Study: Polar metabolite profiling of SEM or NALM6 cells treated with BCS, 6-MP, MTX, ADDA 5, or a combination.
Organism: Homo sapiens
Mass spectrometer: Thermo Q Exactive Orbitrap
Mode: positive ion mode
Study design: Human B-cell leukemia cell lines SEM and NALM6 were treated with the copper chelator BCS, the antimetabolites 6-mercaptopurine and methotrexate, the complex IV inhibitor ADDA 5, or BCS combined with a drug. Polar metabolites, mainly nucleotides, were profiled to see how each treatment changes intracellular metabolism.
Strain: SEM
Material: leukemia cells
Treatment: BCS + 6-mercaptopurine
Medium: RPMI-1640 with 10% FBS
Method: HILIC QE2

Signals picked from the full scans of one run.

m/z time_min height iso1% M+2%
162.113 7.61 2.0e6 - -
285.058 7.61 2.0e6 7 -
130.068 7.61 2.0e6 - -
98.071 7.68 1.9e7 - -
162.113 7.73 9.5e6 8 -
118.086 7.73 3.7e6 - -
116.071 7.75 1.5e7 - -
120.066 7.75 1.3e7 4 -
102.055 7.75 4.5e6 4 -
122.081 7.75 3.3e6 - -
146.118 7.75 2.3e6 8 -
122.084 7.75 2.1e6 - -
83.060 7.75 2.0e6 - -
98.071 7.78 2.9e7 - -
101.071 7.78 4.2e6 - -
87.092 7.78 2.2e6 - -
278.087 7.83 4.2e6 11 -
208.045 7.83 3.2e6 - -
156.029 7.83 2.7e6 6 -
274.103 7.85 7.2e6 10 -
230.027 7.85 5.8e6 - -
190.035 7.85 2.4e6 - -
85.076 7.88 7.9e6 - -
229.082 7.93 3.7e6 8 -
122.071 7.93 2.6e6 - -
151.098 7.93 2.2e6 - -
137.082 7.93 2.1e6 - -
126.103 7.93 2.1e6 - -
166.053 7.98 2.1e6 - -
85.076 8.00 5.8e6 12 -
116.071 8.00 4.4e6 - -
102.055 8.00 3.2e6 - -
362.086 8.00 2.0e6 12 -
249.108 8.03 8.7e6 9 -
261.108 8.03 3.0e6 10 -
232.081 8.03 2.5e6 - -
351.043 8.03 2.0e6 13 8
101.071 8.07 4.2e6 - -
112.087 8.07 2.9e6 5 -
166.053 8.10 1.2e7 5 -
329.061 8.10 5.0e6 - -
125.090 8.15 7.4e6 - -
137.035 8.20 2.8e7 6 -
225.048 8.20 3.7e6 7 -
121.040 8.20 3.3e6 - -
203.066 8.22 9.9e7 8 1
185.056 8.22 5.9e7 7 1
167.045 8.22 3.2e7 9 1
120.066 8.22 7.6e6 - -
155.045 8.22 7.2e6 6 -
139.050 8.22 2.9e6 - -
204.087 8.22 2.1e6 - -
116.071 8.22 2.0e6 - -
235.092 8.25 6.1e6 9 -
187.071 8.25 4.7e6 8 -
178.071 8.30 6.7e6 8 -
247.058 8.30 6.5e6 6 2
319.005 8.32 5.2e6 10 8
217.082 8.34 9.3e6 8 -
323.012 8.34 6.6e6 7 9
192.050 8.42 5.3e7 7 1
275.087 8.42 3.9e6 11 -
202.035 8.47 2.4e7 8 -
257.077 8.52 6.5e6 11 -
319.077 8.52 2.8e6 10 -
219.098 8.54 1.3e7 9 -
304.066 8.54 6.4e6 11 -
230.027 8.54 4.9e6 6 -
250.092 8.54 4.9e6 - -
232.043 8.54 3.5e6 8 -
294.082 8.54 3.4e6 11 -
238.092 8.54 2.5e6 10 -
276.071 8.54 2.2e6 11 -
263.087 8.56 3.1e6 9 -
148.061 8.56 3.0e6 6 -
322.077 8.56 2.8e6 11 -
201.087 8.59 3.7e6 9 -
293.098 8.59 3.4e6 11 -
194.066 8.59 3.2e6 6 8
147.029 8.59 2.5e6 - -
166.071 8.59 1.9e6 - -
125.076 8.61 3.8e6 - -
124.087 8.64 2.4e7 - -
132.076 8.66 3.4e6 - -
338.050 8.66 3.0e6 - -
203.066 8.69 1.2e8 8 1
185.056 8.69 3.9e7 7 1
120.066 8.69 2.8e7 4 -
167.045 8.69 1.5e7 6 -
212.095 8.69 1.3e7 8 5
125.076 8.69 1.2e7 - -
102.055 8.69 7.7e6 4 -
174.040 8.69 7.3e6 8 -
713.066 8.69 3.8e6 7 80
74.060 8.69 3.1e6 - -
208.045 8.69 3.0e6 - -
711.069 8.69 2.9e6 - -
190.035 8.69 2.6e6 - -
107.065 8.69 2.2e6 - -
340.047 8.69 2.0e6 - -
78.067 8.69 1.9e6 - -
132.066 8.71 1.5e8 6 1
233.077 8.71 2.2e7 8 1
215.066 8.71 8.7e6 9 -
86.060 8.71 5.9e6 5 -
225.048 8.71 5.3e6 9 4
197.056 8.71 2.1e6 - -
104.107 8.76 5.5e6 - -
441.163 8.79 2.7e7 20 3
132.076 8.79 1.1e7 6 -
118.079 8.81 3.1e6 - -
258.110 8.83 1.2e8 9 1
165.088 8.86 1.4e7 - -
156.077 8.86 9.0e6 6 -
94.062 8.91 3.4e6 - -
90.055 8.91 2.5e6 - -
430.109 8.96 2.7e6 18 -
345.056 8.98 6.6e6 14 -
367.038 8.98 2.4e6 13 -
323.094 8.98 2.2e6 - -
170.058 9.01 1.2e7 5 -
268.102 9.01 2.2e6 8 -
348.070 9.03 3.0e6 12 -
104.107 9.05 1.3e7 6 -
84.044 9.05 7.0e6 - -
101.071 9.08 3.2e6 - -
146.093 9.08 2.9e6 - -
126.022 9.10 6.4e6 - -
249.108 9.10 5.9e6 10 -
664.116 9.13 1.1e7 26 7
101.071 9.18 8.6e6 - -
126.022 9.20 1.7e7 3 4
171.076 9.20 8.9e6 8 -
130.050 9.23 4.1e8 0 1
147.076 9.23 3.8e8 0 1
84.044 9.23 2.9e7 4 -
131.053 9.23 2.4e7 2 -
148.080 9.23 2.1e7 2 1
232.081 9.23 2.0e6 10 -
148.073 9.25 2.7e6 5 -
147.071 9.27 2.3e6 - -
101.071 9.30 8.2e6 5 -
233.077 9.32 8.3e6 9 -
177.039 9.37 6.2e6 7 -
203.066 9.40 5.8e6 7 -
132.066 9.40 5.6e6 8 45
258.110 9.40 5.3e6 - -
185.056 9.40 2.3e6 - -
133.061 9.42 6.0e7 4 1
263.087 9.42 5.6e7 10 1
245.077 9.42 8.3e6 10 -
87.055 9.42 6.1e6 3 -
116.034 9.42 2.9e6 - -
361.057 9.45 5.5e6 13 4
383.038 9.45 3.6e6 15 -
336.090 9.45 3.4e6 9 -
333.086 9.47 2.5e7 12 4
191.066 9.47 7.9e6 7 -
106.050 9.47 6.0e6 4 -
347.072 9.47 5.1e6 14 3
329.061 9.47 4.5e6 12 -
257.077 9.47 4.2e6 12 -
276.071 9.47 2.5e6 10 -
322.076 9.47 2.2e6 11 -
321.092 9.47 2.2e6 - -
210.061 9.47 2.0e6 - -
294.082 9.49 9.7e6 12 -
250.092 9.49 6.1e6 9 -
224.076 9.49 3.5e6 9 -
104.071 9.49 2.6e6 - -
84.044 9.54 2.0e7 - -
252.108 9.54 2.2e6 15 -
144.066 9.59 2.8e6 - -
148.060 9.62 2.6e8 0 1
102.055 9.62 2.0e7 4 -
149.064 9.62 1.4e7 2 2
154.074 9.62 4.5e6 - -
84.044 9.66 2.3e7 5 -
162.076 9.66 2.2e7 6 -
180.087 9.66 6.8e6 7 -
184.064 9.66 2.9e6 - -
206.055 9.69 2.6e6 6 -
125.000 9.71 3.2e6 - -
184.073 9.74 4.2e8 5 1
367.139 9.74 1.5e7 10 2
399.144 9.74 5.7e6 18 4
350.071 9.79 2.9e6 - -
262.050 9.81 4.9e6 - -
263.087 9.84 1.1e7 9 2
688.134 9.86 3.1e6 28 12
184.080 9.86 2.0e6 - -
306.075 9.91 1.9e6 - -
505.069 9.93 8.1e7 20 8
508.073 9.93 1.1e7 17 8
419.081 9.96 2.2e6 18 -
173.021 9.98 9.1e6 4 2
98.984 9.98 5.1e6 - -
321.092 10.01 7.6e6 13 -
329.061 10.01 2.4e6 - -
477.081 10.03 1.9e7 20 3
